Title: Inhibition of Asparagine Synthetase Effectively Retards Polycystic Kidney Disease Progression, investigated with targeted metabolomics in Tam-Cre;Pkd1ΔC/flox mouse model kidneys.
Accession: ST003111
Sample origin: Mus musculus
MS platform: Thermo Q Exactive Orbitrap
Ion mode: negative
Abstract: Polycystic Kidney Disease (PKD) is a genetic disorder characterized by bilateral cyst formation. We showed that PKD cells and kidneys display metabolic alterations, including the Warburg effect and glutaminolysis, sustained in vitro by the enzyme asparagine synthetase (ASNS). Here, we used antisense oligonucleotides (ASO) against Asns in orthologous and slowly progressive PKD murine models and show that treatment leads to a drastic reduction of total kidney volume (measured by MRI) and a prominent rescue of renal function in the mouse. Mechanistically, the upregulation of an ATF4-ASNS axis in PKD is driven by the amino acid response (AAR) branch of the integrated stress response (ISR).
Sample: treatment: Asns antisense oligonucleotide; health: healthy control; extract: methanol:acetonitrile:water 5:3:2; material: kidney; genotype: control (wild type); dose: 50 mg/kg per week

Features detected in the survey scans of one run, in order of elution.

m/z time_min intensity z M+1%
67.342 0.56 4.0e5 - -
184.986 0.56 3.9e5 - -
280.450 0.56 3.7e5 - -
304.061 0.56 3.6e5 - -
338.066 0.56 2.7e5 1 9
628.056 0.56 2.4e5 1 21
67.905 0.56 2.4e5 - -
633.127 0.56 2.3e5 1 23
535.037 0.56 2.2e5 1 20
667.064 0.56 2.0e5 1 48
310.531 0.56 1.9e5 2 34
333.029 0.56 1.9e5 2 32
292.945 0.56 1.6e5 - -
237.532 0.56 1.5e5 - -
224.023 0.56 1.5e5 - -
282.020 0.56 1.4e5 - -
587.030 0.56 1.4e5 - -
158.939 0.56 1.1e5 - -
387.109 0.56 1.1e5 - -
709.112 0.56 1.0e5 - -
615.048 0.56 9.8e4 - -
168.981 0.56 9.0e4 - -
554.123 0.56 9.0e4 - -
523.990 0.56 8.9e4 - -
656.075 0.56 8.5e4 - -
157.123 0.56 7.9e4 - -
191.997 0.56 7.5e4 - -
249.953 0.56 7.2e4 - -
98.956 0.56 7.2e4 - -
318.528 0.56 7.1e4 - -
248.955 0.56 7.1e4 - -
494.047 0.56 6.7e4 - -
67.453 0.56 6.6e4 - -
309.507 0.56 6.4e4 - -
195.992 0.56 5.9e4 - -
298.070 0.56 5.9e4 - -
233.940 0.56 5.4e4 - -
210.029 0.56 5.4e5 - -
232.939 0.56 4.2e5 - -
246.939 0.56 3.9e5 - -
216.945 0.56 3.6e5 - -
442.017 0.56 3.1e5 1 11
202.950 0.56 2.7e5 - -
307.958 0.56 2.5e5 - -
248.935 0.56 1.9e5 - -
588.075 0.56 1.8e5 1 20
354.061 0.56 1.7e5 - -
112.937 0.56 1.7e5 - -
332.031 0.56 1.6e5 - -
426.507 0.56 1.4e5 2 40
604.071 0.56 1.2e5 - -
536.069 0.56 1.2e5 - -
622.069 0.56 1.2e5 - -
272.000 0.56 1.1e5 - -
204.945 0.56 1.0e5 - -
316.060 0.56 1.0e5 - -
348.001 0.56 9.2e4 - -
290.945 0.56 9.1e4 - -
319.536 0.56 8.7e4 - -
336.016 0.56 7.9e4 - -
170.939 0.56 7.8e4 - -
232.960 0.56 7.7e4 - -
364.966 0.56 7.6e4 - -
126.949 0.56 7.1e4 - -
332.021 0.56 6.9e4 - -
192.018 0.56 6.9e4 - -
235.987 0.56 6.5e4 - -
293.943 0.56 5.9e4 - -
294.940 0.56 5.8e4 - -
184.955 0.57 9.6e4 - -
541.963 0.57 8.9e4 - -
261.073 0.57 8.8e4 - -
448.004 0.57 7.2e4 - -
276.558 0.57 6.4e4 - -
235.979 0.57 6.2e4 - -
217.945 0.57 6.0e4 - -
310.954 0.57 5.5e4 - -
380.961 0.57 5.3e4 - -
558.064 0.57 4.7e5 1 16
98.025 0.57 4.3e5 - -
86.025 0.57 2.5e5 - -
121.030 0.57 1.1e5 - -
101.061 0.57 7.6e4 - -
203.947 0.57 6.2e4 - -
303.943 0.57 5.8e4 - -
190.036 0.57 5.5e4 - -
542.961 0.57 5.4e4 - -
110.985 0.57 5.7e5 - -
270.932 0.57 2.9e5 - -
709.122 0.57 1.4e5 - -
109.041 0.57 1.4e5 - -
344.916 0.57 1.2e5 - -
210.911 0.57 1.2e5 - -
212.910 0.57 1.1e5 - -
92.025 0.57 1.0e5 - -
214.996 0.57 9.8e4 - -
336.062 0.57 8.4e4 - -
236.978 0.57 7.8e4 - -
300.049 0.58 2.5e5 - -
319.566 0.58 1.3e5 - -
174.947 0.58 1.0e5 - -
598.036 0.58 6.7e4 - -
290.965 0.58 6.5e4 - -
289.033 0.58 3.0e5 - -
523.999 0.58 2.5e5 - -
282.916 0.58 1.2e5 - -
487.100 0.58 1.0e5 - -
319.044 0.58 9.8e4 - -
410.099 0.58 7.3e4 - -
84.009 0.58 6.5e4 - -
305.028 0.59 2.5e5 - -
547.121 0.59 2.4e5 - -
266.005 0.59 2.0e5 - -
148.050 0.59 1.9e5 - -
318.060 0.59 1.7e5 - -
356.999 0.59 1.4e5 - -
261.038 0.59 1.3e5 - -
210.931 0.59 1.2e5 - -
251.989 0.59 1.2e5 - -
284.912 0.59 6.7e4 - -
431.036 0.59 6.3e4 - -
341.004 0.59 6.3e4 - -
343.020 0.59 3.8e5 - -
482.102 0.59 3.5e5 1 20
322.045 0.59 3.5e5 - -
640.140 0.59 3.4e5 1 24
585.077 0.59 3.2e5 - -
216.981 0.59 2.1e5 - -
176.056 0.59 2.1e5 - -
145.051 0.59 1.9e5 - -
366.960 0.59 1.8e5 - -
367.065 0.59 1.5e5 - -
495.042 0.59 1.5e5 - -
304.044 0.59 1.4e5 - -
523.058 0.59 1.4e5 - -
136.052 0.59 1.3e5 - -
232.976 0.59 1.3e5 - -
204.004 0.59 1.3e5 - -
309.046 0.59 1.3e5 - -
258.038 0.59 1.3e5 - -
239.034 0.59 8.6e4 - -
357.083 0.59 8.0e4 - -
412.882 0.59 7.9e4 - -
156.925 0.59 7.0e4 - -
279.567 0.60 5.8e5 2 25
196.895 0.60 5.7e5 - -
230.007 0.60 3.6e5 - -
98.974 0.60 3.3e5 - -
333.059 0.60 3.1e5 - -
241.012 0.60 2.7e5 - -
216.928 0.60 1.8e5 - -
188.866 0.60 1.7e5 - -
314.905 0.60 1.6e5 - -
494.092 0.60 1.6e5 - -
348.087 0.60 1.5e5 - -
683.054 0.60 1.5e5 - -
223.927 0.60 1.5e5 - -
158.925 0.60 1.4e5 - -
293.028 0.60 1.4e5 - -
188.056 0.60 1.3e5 - -
248.023 0.60 1.3e5 - -
371.015 0.60 1.1e5 - -
335.075 0.60 9.7e4 - -
205.035 0.60 9.0e4 - -
225.841 0.60 8.8e4 - -
338.989 0.60 8.3e4 - -
542.994 0.60 8.2e4 - -
297.083 0.60 8.0e4 - -
163.025 0.60 7.4e4 - -
168.991 0.60 7.3e4 - -
208.962 0.60 3.7e5 - -
274.104 0.60 3.4e5 - -
378.013 0.60 2.5e5 - -
475.990 0.60 2.0e5 - -
103.004 0.60 1.9e5 - -
382.101 0.60 1.8e5 - -
233.078 0.60 1.6e5 - -
321.050 0.60 1.5e5 - -
297.005 0.60 1.4e5 - -
150.890 0.60 1.4e5 - -
237.942 0.60 1.3e5 - -
98.967 0.60 1.2e5 - -
533.105 0.60 1.2e5 - -
287.841 0.60 9.9e4 - -
80.002 0.60 9.8e4 - -
373.029 0.60 9.0e4 - -
360.070 0.60 8.8e4 - -
399.095 0.60 7.1e4 - -
244.988 0.61 5.8e5 - -
142.999 0.61 4.8e5 - -
387.117 0.61 4.6e5 - -
174.017 0.61 4.5e5 - -
164.840 0.61 4.4e5 - -
228.994 0.61 3.9e5 - -
246.992 0.61 3.6e5 - -
210.983 0.61 3.6e5 - -
178.894 0.61 3.5e5 - -
145.014 0.61 2.7e5 - -
293.069 0.61 2.5e5 - -
105.019 0.61 2.5e5 - -
